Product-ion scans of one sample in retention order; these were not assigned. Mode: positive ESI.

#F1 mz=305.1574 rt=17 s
90.9768 ... 15
107.9668 ... 13
158.8768 ... 4
305.1574 ... 100

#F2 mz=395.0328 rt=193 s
349.0273 ... 7
352.0152 ... 3
367.0385 ... 64
369.0173 ... 2
370.0261 ... 11
385.0494 ... 100
390.0536 ... 3
395.0340 ... 3

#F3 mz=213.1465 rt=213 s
88.0759 ... 13
213.1458 ... 100

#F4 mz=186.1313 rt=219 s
61.0110 ... 25
62.9904 ... 9
74.0967 ... 12
75.0264 ... 11
77.0055 ... 15
79.0211 ... 58
84.9599 ... 51
93.0368 ... 56
95.0159 ... 29
102.9703 ... 15
107.0524 ... 13
135.0081 ... 17
145.1043 ... 19
163.0026 ... 21
163.1148 ... 100
163.9409 ... 9
176.9389 ... 13
181.1263 ... 12

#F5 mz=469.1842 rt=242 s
133.0649 ... 32
185.8918 ... 6
312.1937 ... 6
319.1165 ... 11
369.0533 ... 6
469.1834 ... 100

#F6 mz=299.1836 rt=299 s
70.9693 ... 7
94.8947 ... 6
253.1774 ... 19
282.2780 ... 8
299.1832 ... 100

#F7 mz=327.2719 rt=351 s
77.0057 ... 18
89.0600 ... 4
93.0364 ... 3
95.0160 ... 100
99.9239 ... 3
113.0266 ... 6
118.0317 ... 6
310.3101 ... 15
327.2728 ... 30

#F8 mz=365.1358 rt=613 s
59.9593 ... 6
90.8654 ... 7
90.9770 ... 17
188.1760 ... 6
218.1153 ... 8
365.1376 ... 100

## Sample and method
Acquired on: Q Exactive
Run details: run type: blank
Title: Bacteriophage
Tags: Bacteriophage, Bacteria, Infection, Swabs, Human, metabolomics
